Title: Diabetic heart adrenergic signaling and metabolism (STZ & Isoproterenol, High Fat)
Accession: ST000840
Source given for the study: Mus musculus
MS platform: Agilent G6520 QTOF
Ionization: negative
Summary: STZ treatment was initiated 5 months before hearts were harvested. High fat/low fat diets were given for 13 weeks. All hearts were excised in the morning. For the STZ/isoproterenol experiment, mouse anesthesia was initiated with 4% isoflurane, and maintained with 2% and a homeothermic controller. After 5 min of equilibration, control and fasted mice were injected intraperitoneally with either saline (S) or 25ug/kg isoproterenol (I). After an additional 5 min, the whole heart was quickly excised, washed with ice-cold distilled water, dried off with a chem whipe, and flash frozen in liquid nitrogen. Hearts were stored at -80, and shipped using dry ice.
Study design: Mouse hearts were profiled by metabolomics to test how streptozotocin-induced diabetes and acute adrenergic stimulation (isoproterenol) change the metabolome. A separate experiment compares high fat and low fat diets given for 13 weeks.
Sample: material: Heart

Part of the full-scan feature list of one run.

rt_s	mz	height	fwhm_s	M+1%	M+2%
876	603.933	7.6e2	78	-	-
876	563.321	7.4e2	28	-	-
877	312.885	1.1e3	5	-	-
877	547.282	9.3e2	14	-	-
877	288.051	8.9e2	54	-	-
877	367.047	8.4e2	27	-	-
877	591.288	7.4e2	15	-	-
878	643.331	8.9e2	56	-	-
878	177.027	8.5e2	11	-	-
878	256.948	7.8e2	21	-	-
878	460.281	7.7e2	11	-	-
878	675.325	7.6e2	14	-	-
878	291.088	7.5e2	8	-	-
879	450.284	1.4e3	41	-	-
879	607.347	1.2e3	21	-	-
879	618.318	9.9e2	44	-	-
879	271.083	9.1e2	33	-	-
880	417.247	7.9e2	33	-	-
880	479.234	7.8e2	8	-	-
880	328.940	7.6e2	9	-	-
881	209.922	1.1e3	23	-	-
881	458.206	9.7e2	17	-	-
881	663.323	9.6e2	23	-	-
881	518.267	8.8e2	15	-	-
881	525.310	8.2e2	16	-	-
881	375.164	8.2e2	10	-	-
881	639.305	8.0e2	26	-	-
881	219.832	7.1e2	25	-	-
882	637.320	1.3e3	86	-	-
882	312.891	8.4e2	16	-	-
882	334.122	7.8e2	10	-	-
882	543.263	7.7e2	11	-	-
883	431.160	1.3e3	34	-	-
883	289.893	9.3e2	43	-	-
883	272.868	8.9e2	51	-	-
883	403.165	8.4e2	17	-	-
883	421.199	8.4e2	6	-	-
883	259.969	8.4e2	11	-	-
883	361.168	8.0e2	10	-	-
884	477.248	1.4e3	6	-	-
884	432.239	1.4e3	5	-	-
884	474.240	1.1e3	11	-	-
884	699.336	1.0e3	6	-	-
884	465.237	9.8e2	7	-	-
884	304.046	8.7e2	23	-	-
884	431.258	7.7e2	7	-	-
885	445.230	1.1e3	16	-	-
885	138.929	8.6e2	75	-	-
886	420.213	9.5e2	15	-	-
886	257.911	9.2e2	33	-	-
887	519.258	1.2e3	68	-	-
887	372.111	1.0e3	24	-	-
888	196.982	1.3e3	103	-	-
888	699.347	8.4e2	4	-	-
888	500.245	8.0e2	30	-	-
889	460.216	1.2e3	13	-	-
889	289.054	1.1e3	16	-	-
890	514.269	9.7e2	13	-	-
890	543.272	9.5e2	13	-	-
890	431.248	8.7e2	19	-	-
890	592.285	7.3e2	20	-	-
891	544.271	1.1e3	38	-	-
891	583.314	9.3e2	7	-	-
891	177.024	8.6e2	30	-	-
891	556.299	8.2e2	70	-	-
891	409.256	7.6e2	16	-	-
892	419.191	1.3e3	9	-	-
892	402.981	1.1e3	65	-	-
892	233.032	1.1e3	8	-	-
892	270.882	9.8e2	6	-	-
892	235.098	7.7e2	78	-	-
892	346.074	7.6e2	9	-	-
893	607.351	1.2e3	35	-	-
893	391.222	8.3e2	7	-	-
893	579.302	8.2e2	12	-	-
893	675.335	8.0e2	21	-	-
893	256.945	7.6e2	25	-	-
893	360.124	7.3e2	4	-	-
894	446.216	1.2e3	4	-	-
894	195.020	1.1e3	50	-	-
894	546.281	9.3e2	31	-	-
894	638.317	7.8e2	34	-	-
894	681.324	7.6e2	11	-	-
895	460.209	1.3e3	51	-	-
895	516.268	1.0e3	8	-	-
895	274.867	8.7e2	35	-	-
895	591.296	7.5e2	8	-	-
895	311.887	7.1e2	34	-	-
895	674.337	7.0e2	11	-	-
896	275.087	1.0e3	10	-	-
896	162.830	7.3e2	10	-	-
897	304.153	1.2e3	63	-	-
897	272.867	9.2e2	4	-	-
897	358.138	7.4e2	17	-	-
898	283.248	1.3e3	21	-	-
898	321.176	9.6e2	15	-	-
898	828.955	8.8e2	86	-	-
898	391.230	8.7e2	7	-	-
898	518.274	7.6e2	8	-	-
899	116.953	1.3e3	15	-	-
